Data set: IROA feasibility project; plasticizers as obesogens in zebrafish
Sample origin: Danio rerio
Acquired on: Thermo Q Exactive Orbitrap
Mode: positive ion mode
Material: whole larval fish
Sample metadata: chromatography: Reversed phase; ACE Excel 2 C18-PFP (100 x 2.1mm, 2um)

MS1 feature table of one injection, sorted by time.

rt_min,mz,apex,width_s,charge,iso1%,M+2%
0.06,140.057,3.0e5,1,-,-,-
0.06,108.069,1.8e5,1,-,-,-
0.06,125.082,1.3e5,1,-,-,-
0.06,126.066,6.4e4,2,-,-,-
0.06,246.861,2.7e5,1,-,-,-
0.06,138.041,1.6e5,1,-,-,-
0.06,136.062,1.6e5,1,-,-,-
0.06,155.974,2.5e5,1,-,-,-
0.06,121.966,1.8e5,1,-,-,-
0.06,108.015,1.5e5,1,-,-,-
0.06,130.533,1.4e5,1,-,-,-
0.06,209.946,1.2e5,1,-,-,-
0.06,165.113,1.2e5,1,-,-,-
0.06,177.980,8.8e4,1,-,-,-
0.06,143.081,1.9e5,1,-,-,-
0.06,125.071,1.5e5,1,-,-,-
0.07,92.503,2.7e5,1,-,-,-
0.07,70.991,2.4e5,1,-,-,-
0.07,132.531,2.3e5,1,-,-,-
0.07,115.086,2.3e5,1,-,-,-
0.07,201.990,1.8e5,1,-,-,-
0.07,86.006,1.5e5,1,-,-,-
0.07,119.517,1.5e5,1,-,-,-
0.07,72.081,1.5e5,1,-,-,-
0.07,100.076,1.5e5,1,-,-,-
0.07,160.964,1.4e5,1,-,-,-
0.07,116.107,1.3e5,1,-,-,-
0.07,88.004,1.2e5,2,-,-,-
0.07,97.076,1.1e5,1,-,-,-
0.07,330.916,1.0e5,1,-,-,-
0.07,79.498,4.8e4,1,-,-,-
0.07,300.920,3.1e5,1,-,-,-
0.07,136.468,3.1e5,1,-,-,-
0.07,113.518,3.0e5,1,-,-,-
0.07,102.509,2.9e5,1,-,-,-
0.07,157.973,2.9e5,1,-,-,-
0.07,119.025,2.8e5,1,-,-,-
0.07,234.956,2.7e5,1,-,-,-
0.07,193.929,2.7e5,1,-,-,-
0.07,185.982,2.6e5,1,-,-,-
0.07,147.477,2.5e5,1,-,-,-
0.07,138.980,2.4e5,1,-,-,-
0.07,142.991,2.3e5,1,-,-,-
0.07,114.964,2.1e5,1,-,-,-
0.07,226.012,2.0e5,1,-,-,-
0.07,104.512,2.0e5,1,-,-,-
0.07,168.988,1.9e5,1,-,-,-
0.07,119.523,1.8e5,2,-,-,-
0.07,117.959,1.4e5,1,-,-,-
0.07,228.007,8.7e4,1,-,-,-
0.07,96.972,7.9e4,1,-,-,-
0.07,230.890,7.9e4,1,-,-,-
0.07,107.019,7.7e4,1,-,-,-
0.07,196.017,7.1e4,1,-,-,-
0.07,73.532,6.4e4,1,-,-,-
0.07,86.060,6.2e4,17,-,-,-
0.07,95.044,5.4e4,2,-,-,-
0.07,130.492,5.3e4,1,-,-,-
0.07,138.495,1.7e5,1,-,-,-
0.07,198.209,1.7e5,1,-,-,-
0.07,276.896,1.0e5,1,-,-,-
0.07,152.477,7.0e4,1,-,-,-
0.07,161.003,6.8e4,11,-,-,-
0.08,130.522,3.1e5,1,-,-,-
0.08,195.993,1.7e5,3,-,-,-
0.08,128.971,1.3e5,2,-,-,-
0.08,116.070,9.0e4,30,-,-,-
0.08,129.066,8.4e4,8,-,-,-
0.08,128.950,7.5e4,23,-,-,-
0.08,164.994,7.1e4,30,-,-,-
0.08,116.524,7.1e4,2,-,-,-
0.08,119.013,3.2e5,2,-,-,-
0.08,156.966,1.3e5,15,-,-,-
0.08,167.998,1.2e5,2,-,-,-
0.08,75.055,8.2e4,7,-,-,-
0.08,226.974,7.3e4,3,-,-,-
0.08,173.988,5.1e4,3,-,-,-
0.08,184.485,4.8e4,5,-,-,-
0.09,143.040,1.8e5,8,-,-,-
0.09,126.972,1.6e5,2,-,-,-
0.09,115.050,8.5e4,11,-,-,-
0.09,125.965,5.4e4,4,-,-,-
0.09,218.984,3.8e4,6,-,-,-
0.10,82.022,7.0e4,2,-,-,-
0.10,93.021,6.7e4,8,-,-,-
0.10,84.045,5.0e4,23,-,-,-
0.12,101.034,8.4e4,19,-,-,-
0.12,104.045,4.2e4,30,-,-,-
0.12,79.006,5.0e4,8,-,-,-
0.14,87.044,6.8e4,17,-,-,-
0.14,152.947,5.5e4,29,-,-,-
0.14,134.045,1.1e5,30,-,-,-
0.14,102.055,8.3e4,30,-,-,-
0.14,86.035,8.2e4,12,-,-,-
0.14,101.059,6.1e4,25,-,-,-
0.14,190.993,4.1e4,28,-,-,-
0.15,172.977,8.1e4,20,-,-,-
0.16,83.037,4.3e4,13,-,-,-
0.16,113.034,6.3e4,27,-,-,-
0.17,94.005,2.4e5,16,-,-,-
0.17,96.002,8.6e4,16,-,-,-
0.17,161.969,1.3e5,20,-,-,-
0.17,163.965,5.0e4,26,-,-,-
0.17,91.543,4.1e4,10,-,-,-
0.18,74.060,3.1e5,25,-,-,-
0.18,186.956,1.9e5,29,-,-,-
0.19,99.055,1.7e5,200,-,-,-
0.20,114.971,7.4e4,30,-,-,-
0.20,79.520,6.3e4,7,-,-,-
0.20,107.049,3.8e4,27,-,-,-
0.20,115.075,7.0e4,23,-,-,-
0.22,88.039,1.0e5,21,-,-,-
0.23,148.039,7.2e4,29,-,-,-
0.23,90.977,1.2e5,27,-,-,-
0.23,104.034,4.1e4,29,-,-,-
0.25,100.039,1.2e5,30,-,-,-
0.30,119.081,1.6e5,25,-,-,-
0.30,127.967,6.1e4,26,-,-,-
0.32,177.980,5.3e4,24,-,-,-
0.36,129.963,4.2e4,25,-,-,-
0.37,157.973,8.4e4,26,-,-,-
0.37,160.973,3.9e4,25,-,-,-
0.42,120.077,8.0e4,26,-,-,-
0.46,193.989,6.5e4,32,-,-,-
0.50,98.984,2.3e5,30,-,-,-
0.52,167.977,7.2e4,29,-,-,-
0.52,226.951,5.9e4,30,-,-,-
0.55,121.072,4.5e4,25,-,-,-
0.56,152.997,1.2e5,2,-,-,-
0.56,141.978,7.8e4,23,-,-,-
0.56,166.029,6.4e4,2,-,-,-
0.56,119.040,5.0e4,2,-,-,-
0.56,97.008,2.9e5,3,-,-,-
0.56,198.001,1.7e5,2,-,-,-
0.56,161.050,1.4e5,2,-,-,-
0.56,138.034,1.2e5,2,-,-,-
0.56,174.984,1.1e5,2,-,-,-
0.56,106.008,8.8e4,3,-,-,-
0.56,184.969,8.7e4,3,-,-,-
0.56,199.029,7.3e4,2,-,-,-
0.56,201.992,5.7e4,2,-,-,-
0.56,140.982,5.3e4,21,-,-,-
0.56,171.034,5.2e4,2,-,-,-
0.56,124.019,4.6e4,2,-,-,-
0.56,149.013,4.3e4,2,-,-,-
0.56,204.028,3.8e4,5,-,-,-
0.57,134.987,2.4e5,3,-,-,-
0.57,70.514,7.2e4,1,-,-,-
0.57,88.981,6.6e4,2,-,-,-
0.57,134.003,5.4e4,2,-,-,-
0.57,179.990,1.0e5,2,-,-,-
0.57,116.976,8.2e4,3,-,-,-
0.57,74.032,6.2e4,1,-,-,-
0.57,116.966,5.5e4,23,-,-,-
0.57,139.018,4.7e4,4,-,-,-
0.58,207.985,1.0e5,3,-,-,-
0.58,149.023,9.6e4,5,-,-,-
0.58,224.955,7.1e4,2,-,-,-
0.58,170.029,6.9e4,2,-,-,-
0.58,169.975,2.6e5,3,-,-,-
0.58,84.038,2.3e5,1,-,-,-
0.58,231.970,1.8e5,2,-,-,-
0.58,146.508,1.4e5,2,-,-,-
0.58,71.010,1.2e5,1,-,-,-
0.58,165.051,1.1e5,2,-,-,-
0.58,208.955,1.1e5,2,-,-,-
0.58,163.045,1.0e5,3,-,-,-
0.58,80.988,8.5e4,2,-,-,-
0.58,198.209,8.5e4,3,-,-,-
0.58,117.990,7.8e4,2,-,-,-
0.58,93.513,7.7e4,1,-,-,-
0.58,72.028,6.4e4,2,-,-,-
0.58,116.002,6.2e4,1,-,-,-
0.58,140.029,5.8e4,2,-,-,-
0.58,282.907,5.4e4,3,-,-,-
0.58,84.035,3.9e4,1,-,-,-
0.58,233.967,2.7e5,2,-,-,-
0.58,215.993,2.6e5,2,1,11,60
0.58,74.032,1.9e5,2,-,-,-
0.58,147.025,1.4e5,2,-,-,-
0.58,200.973,1.3e5,2,-,-,-
0.58,124.989,1.3e5,2,-,-,-
0.58,133.976,1.3e5,2,-,-,-
0.58,96.526,1.2e5,2,-,-,-
0.58,92.024,1.1e5,2,-,-,-
0.58,70.980,1.1e5,2,-,-,-
0.58,260.889,9.7e4,1,-,-,-
0.58,117.997,9.4e4,1,-,-,-
0.58,192.940,9.0e4,2,-,-,-
0.58,128.520,7.9e4,1,-,-,-
0.58,106.963,7.9e4,2,-,-,-
0.58,114.497,7.5e4,2,-,-,-
0.58,259.974,7.1e4,1,-,-,-
0.58,186.019,7.0e4,3,-,-,-
0.58,210.986,7.0e4,2,-,-,-
0.58,132.977,7.0e4,2,-,-,-
0.58,127.503,6.7e4,2,-,-,-
0.58,154.941,6.7e4,2,-,-,-
0.58,223.962,6.5e4,2,-,-,-
0.58,299.918,6.3e4,2,-,-,-
0.58,125.038,5.4e4,1,-,-,-
0.58,116.985,5.3e4,2,-,-,-
0.59,147.989,3.2e5,2,-,-,-
0.59,218.983,3.1e5,2,-,-,-
0.59,127.002,3.1e5,2,-,-,-
0.59,97.991,2.9e5,3,-,-,-
0.59,134.992,2.8e5,2,-,-,-
0.59,94.546,2.4e5,2,-,-,-
0.59,84.011,2.4e5,2,-,-,-
0.59,223.989,2.3e5,2,-,-,-
0.59,146.975,2.2e5,2,-,-,-
0.59,72.009,2.2e5,2,-,-,-
0.59,133.983,2.1e5,2,-,-,-
0.59,238.883,2.0e5,2,-,-,-
0.59,283.905,1.9e5,2,-,-,-
0.59,89.545,1.9e5,2,-,-,-
0.59,211.002,1.8e5,3,-,-,-
0.59,147.516,1.7e5,2,-,-,-
0.59,115.494,1.6e5,2,-,-,-
0.59,80.016,1.5e5,3,-,-,-
0.59,171.006,1.5e5,2,-,-,-
0.59,155.030,1.4e5,2,-,-,-
0.59,173.030,1.4e5,3,-,-,-
0.59,93.024,1.3e5,1,-,-,-
0.59,240.880,1.3e5,2,-,-,-
0.59,137.007,1.2e5,2,-,-,-
0.59,147.973,1.2e5,1,-,-,-
0.59,136.509,1.1e5,2,-,-,-
0.59,139.527,1.1e5,2,-,-,-
0.59,265.014,1.1e5,2,-,-,-
0.59,306.956,1.0e5,1,-,-,-
0.59,297.920,1.0e5,1,-,-,-
0.59,271.915,9.9e4,2,-,-,-
0.59,123.014,9.6e4,2,-,-,-
0.59,104.523,9.3e4,2,-,-,-
0.59,95.031,8.9e4,2,-,-,-
0.59,187.056,8.9e4,2,-,-,-
0.59,114.478,8.5e4,1,-,-,-
0.59,140.486,8.1e4,1,-,-,-
0.59,141.921,7.9e4,3,-,-,-
0.59,98.471,7.9e4,2,-,-,-
0.59,145.491,7.3e4,2,-,-,-
0.59,159.499,7.1e4,1,-,-,-
0.59,224.990,7.0e4,1,-,-,-
0.59,107.476,6.5e4,1,-,-,-
0.59,130.492,6.4e4,2,-,-,-
0.59,112.922,6.2e4,2,-,-,-
0.59,240.917,3.8e4,2,-,-,-
0.59,88.521,3.0e5,3,-,-,-
0.59,118.984,3.0e5,3,-,-,-
0.59,263.933,2.9e5,2,1,11,67
0.59,107.960,2.8e5,2,1,11,84
0.59,234.961,2.8e5,2,1,24,-
0.59,74.531,2.3e5,3,-,-,-
0.59,256.895,2.1e5,2,-,-,-
0.59,142.035,2.1e5,2,-,-,-
0.59,92.541,2.0e5,2,-,-,-
0.59,154.497,2.0e5,2,-,-,-
0.59,124.500,1.8e5,2,-,-,-
0.59,88.953,1.8e5,2,-,-,-
0.59,79.516,1.5e5,2,-,-,-
0.59,100.529,1.4e5,3,-,-,-
0.59,92.043,1.4e5,2,-,-,-
0.59,267.927,1.4e5,2,-,-,-
0.59,93.015,1.3e5,2,-,-,-
0.59,190.002,1.3e5,3,-,-,-
0.59,170.041,1.2e5,3,-,-,-
0.59,141.006,1.0e5,2,-,-,-
0.59,118.035,9.9e4,3,-,-,-
0.59,250.938,9.4e4,1,-,-,-
0.59,219.985,9.2e4,2,-,-,-
0.59,260.010,9.1e4,1,-,-,-
0.59,103.526,8.6e4,2,-,-,-
0.59,304.959,8.2e4,2,-,-,-
0.59,92.040,8.2e4,2,-,-,-
0.59,242.880,7.6e4,1,-,-,-
0.59,181.988,7.5e4,2,-,-,-
0.59,220.980,7.5e4,1,-,-,-
0.59,155.504,3.9e4,2,-,-,-
0.59,135.493,3.9e4,2,-,-,-
0.59,328.898,3.8e4,2,-,-,-
0.59,114.988,2.7e5,2,1,8,-
0.59,281.943,2.6e5,2,1,13,82
0.59,71.029,2.5e5,2,-,-,-
0.59,187.986,2.3e5,3,-,-,-
0.59,281.906,2.2e5,2,-,-,-
0.59,99.003,2.1e5,3,-,-,-
0.59,201.928,1.9e5,2,-,-,-
0.59,106.539,1.8e5,2,-,-,-
0.59,86.026,1.5e5,2,-,-,-
0.59,151.994,1.5e5,2,-,-,-
0.59,140.002,1.5e5,2,-,-,-
0.59,172.008,1.5e5,3,-,-,-
0.59,131.481,1.4e5,2,-,-,-
0.59,122.476,1.4e5,1,-,-,-
0.59,285.938,1.3e5,1,-,-,-
0.59,101.025,1.3e5,2,-,-,-
0.59,273.955,1.3e5,2,-,-,-
0.59,210.950,1.3e5,2,-,-,-
0.59,203.034,1.3e5,3,-,-,-
0.59,126.983,1.2e5,2,-,-,-
0.59,208.989,1.2e5,2,-,-,-
0.59,108.926,1.2e5,3,-,-,-
0.59,258.890,1.2e5,2,-,-,-
0.59,123.483,1.2e5,2,-,-,-
0.59,132.489,1.2e5,2,-,-,-
0.59,126.998,1.2e5,3,-,-,-
0.59,135.000,1.0e5,2,-,-,-
0.59,80.034,1.0e5,1,-,-,-
0.59,344.875,9.8e4,2,-,-,-
0.59,133.994,8.6e4,2,-,-,-
0.59,136.931,7.2e4,3,-,-,-
0.59,124.978,6.5e4,2,-,-,-
0.59,146.500,5.4e4,1,-,-,-
0.59,134.995,4.8e4,2,-,-,-
0.59,225.987,4.4e4,1,-,-,-
0.59,148.989,4.1e4,2,-,-,-
0.59,138.510,3.9e4,1,-,-,-
0.60,198.928,3.0e5,3,-,-,-
0.60,177.957,2.5e5,3,-,-,-
0.60,108.536,2.2e5,3,-,-,-
0.60,94.521,2.0e5,3,-,-,-
0.60,140.961,1.2e5,3,-,-,-
0.60,104.030,9.6e4,3,-,-,-
0.60,240.953,8.9e4,3,-,-,-
0.60,166.480,8.2e4,2,-,-,-
0.60,182.902,7.5e4,1,-,-,-
0.60,195.926,2.9e5,3,-,-,-
0.60,138.986,1.1e5,13,-,-,-
0.60,238.952,9.3e4,2,-,-,-
0.60,139.924,8.5e4,3,-,-,-
0.60,182.947,7.4e4,3,-,-,-
0.60,97.526,6.8e4,2,-,-,-
0.60,180.950,6.5e4,3,-,-,-
0.60,146.980,6.4e4,2,-,-,-
0.60,80.993,5.1e4,2,-,-,-
0.60,163.004,4.5e4,2,-,-,-
0.60,108.988,4.3e4,2,-,-,-
0.60,119.001,1.4e5,2,-,-,-
0.60,142.977,5.9e4,1,-,-,-
0.61,196.927,2.9e5,3,-,-,-
0.61,102.518,1.0e5,3,-,-,-
0.61,258.979,8.1e4,2,-,-,-
0.61,196.975,5.6e4,3,-,-,-
0.61,118.484,4.6e4,2,-,-,-
0.61,113.529,4.2e4,2,-,-,-
0.61,256.981,1.2e5,1,-,-,-
0.61,195.968,1.2e5,20,-,-,-
0.61,254.984,9.6e4,1,-,-,-
0.61,139.497,5.0e4,3,-,-,-
0.62,98.984,1.6e5,2,-,-,-
0.62,149.992,7.8e4,1,-,-,-
0.62,161.500,5.4e4,1,-,-,-
0.62,115.086,1.6e5,2,-,-,-
0.62,117.576,5.2e4,2,-,-,-
0.63,84.081,1.2e5,3,-,-,-
0.63,129.102,1.2e5,3,-,-,-
0.63,173.997,1.1e5,2,-,-,-
0.63,231.065,9.5e4,2,-,-,-
0.63,148.110,8.7e4,2,-,-,-
0.63,170.505,5.9e4,1,-,-,-
0.63,124.015,5.2e4,2,-,-,-
0.63,282.905,5.1e4,1,-,-,-
0.63,204.956,1.0e5,2,1,16,-
0.63,253.047,5.3e4,1,-,-,-
0.64,170.957,1.9e5,3,-,-,-
0.64,155.079,1.5e5,2,-,-,-
0.64,272.945,6.8e4,2,-,-,-
0.64,124.037,6.3e4,4,-,-,-
0.64,200.959,5.5e4,2,-,-,-
0.64,96.042,4.3e4,4,-,-,-
0.64,321.035,3.9e4,2,-,-,-
0.64,259.064,2.3e5,2,1,7,-
0.64,327.051,2.2e5,2,1,9,-
0.64,356.909,1.7e5,2,-,-,-
0.64,177.061,1.1e5,2,-,-,-
0.64,80.948,9.1e4,2,-,-,-
0.64,395.037,7.0e4,2,-,-,-
0.64,492.884,6.9e4,2,-,-,-
0.64,194.945,6.3e4,2,-,-,-
0.64,463.026,6.1e4,1,-,-,-
0.64,218.920,6.0e4,2,-,-,-
0.64,196.961,5.5e4,2,-,-,-
0.64,531.015,4.8e4,2,-,-,-
0.64,560.869,4.7e4,1,-,-,-
0.64,498.902,2.4e5,2,-,-,-
0.64,566.887,1.9e5,2,1,9,-
0.64,304.895,1.7e5,2,-,-,-
0.64,156.948,1.7e5,2,-,-,-
0.64,134.966,1.6e5,2,-,-,-
0.64,216.922,1.4e5,2,-,-,-
0.64,514.876,1.4e5,2,-,-,-
0.64,207.050,1.3e5,2,-,-,-
0.64,634.872,1.2e5,2,-,-,-
0.64,424.895,1.1e5,2,-,-,-
0.64,702.862,1.1e5,2,-,-,-
0.64,770.852,7.9e4,2,-,-,-
0.64,185.068,7.6e4,2,-,-,-
0.64,718.833,7.3e4,1,-,-,-
0.64,343.024,6.9e4,2,-,-,-
